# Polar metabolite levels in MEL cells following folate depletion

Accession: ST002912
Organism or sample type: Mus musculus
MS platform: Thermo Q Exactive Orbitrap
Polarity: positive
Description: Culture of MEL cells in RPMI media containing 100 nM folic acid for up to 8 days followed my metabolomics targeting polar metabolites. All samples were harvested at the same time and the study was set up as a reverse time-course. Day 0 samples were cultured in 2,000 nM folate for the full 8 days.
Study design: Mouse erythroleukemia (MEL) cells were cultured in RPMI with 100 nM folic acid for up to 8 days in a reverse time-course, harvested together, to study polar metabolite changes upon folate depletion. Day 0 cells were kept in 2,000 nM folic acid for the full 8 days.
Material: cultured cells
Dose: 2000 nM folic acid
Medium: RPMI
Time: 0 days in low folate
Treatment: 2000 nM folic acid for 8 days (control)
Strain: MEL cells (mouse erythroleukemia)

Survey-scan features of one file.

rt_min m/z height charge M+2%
11.26 274.014 2.4e5 - -
11.26 344.108 2.2e5 1 -
11.26 319.113 2.0e5 - -
11.26 247.093 1.6e5 - -
11.26 364.171 1.4e5 1 -
11.26 253.102 9.8e4 - -
11.26 226.055 8.7e4 - -
11.26 313.111 7.2e4 - -
11.26 611.025 6.7e4 - -
11.26 356.243 6.5e4 - -
11.26 319.160 6.3e4 - -
11.29 173.056 8.1e4 - -
11.29 164.128 7.8e4 - -
11.29 198.112 7.6e4 - -
11.29 134.045 6.3e4 - -
11.31 308.065 8.2e4 - -
11.33 303.047 6.4e5 1 1
11.33 350.155 2.8e5 - -
11.33 364.065 1.5e5 1 -
11.33 321.057 1.4e5 - -
11.33 252.992 7.6e4 - -
11.33 343.040 7.1e4 - -
11.33 213.048 6.6e4 - -
11.35 305.097 2.4e5 - -
11.37 327.079 6.5e4 - -
11.39 304.024 6.2e4 - -
11.41 283.018 8.2e5 1 -
11.41 333.057 3.2e5 - -
11.41 289.114 1.6e5 - -
11.41 306.094 1.5e5 - -
11.41 175.144 1.4e5 - -
11.41 559.199 1.3e5 - -
11.41 305.000 8.8e4 - -
11.41 521.066 8.6e4 - -
11.41 260.053 7.0e4 - -
11.43 430.098 2.3e5 - -
11.43 453.084 9.5e4 - -
11.43 340.010 9.3e4 - -
11.45 207.005 5.5e5 - -
11.45 449.077 2.3e5 1 5
11.45 98.984 2.0e5 - -
11.45 177.051 1.1e5 - -
11.45 243.645 9.7e4 - -
11.45 156.990 7.6e4 - -
11.45 483.014 6.3e4 - -
11.47 298.992 7.4e4 - -
11.49 404.025 4.9e5 1 2
11.49 484.276 4.0e5 1 -
11.49 273.253 2.4e5 1 -
11.49 351.068 1.8e5 1 -
11.49 140.995 1.6e5 - -
11.49 188.176 1.3e5 - -
11.49 204.027 1.2e5 - -
11.49 208.982 1.0e5 - -
11.49 324.216 9.9e4 - -
11.49 285.199 7.5e4 - -
11.49 158.117 7.5e4 - -
11.49 172.097 6.4e4 - -
11.49 417.161 6.3e4 - -
11.51 277.103 2.0e5 1 -
11.57 492.062 7.0e4 - -
11.60 290.145 4.0e5 - -
11.60 291.082 1.1e5 - -
11.60 336.140 1.1e5 - -
11.60 105.954 6.7e4 - -
11.62 263.087 2.2e5 1 -
11.62 374.155 7.0e4 - -
11.68 433.113 3.1e5 1 -
11.68 360.140 8.0e4 - -
11.70 279.166 6.6e4 - -
11.72 489.965 4.9e5 1 16
11.72 505.943 1.3e5 - -
11.72 286.103 1.0e5 - -
11.72 142.948 8.1e4 - -
11.72 645.131 7.0e4 - -
11.76 112.050 9.6e4 - -
11.76 340.080 8.1e4 - -
11.76 148.097 8.0e4 - -
11.80 180.086 4.6e5 - -
11.80 162.076 3.2e5 - -
11.80 399.144 1.7e5 1 -
11.80 330.072 1.5e5 1 -
11.80 250.051 1.4e5 - -
11.80 388.030 1.4e5 - -
11.80 371.265 1.4e5 - -
11.80 257.233 1.2e5 - -
11.80 290.098 1.1e5 - -
11.80 89.107 1.0e5 - -
11.84 245.233 8.1e4 - -
11.84 147.984 6.1e4 - -
11.88 407.086 5.9e5 1 5
11.88 234.077 2.8e5 - -
11.88 168.989 2.1e5 - -
11.88 657.122 1.2e5 - -
11.88 246.133 8.4e4 - -
11.88 186.136 7.2e4 - -
11.90 309.086 7.7e4 - -
11.92 454.096 6.2e5 1 4
11.92 619.165 4.6e5 1 -
11.92 238.038 3.0e5 - -
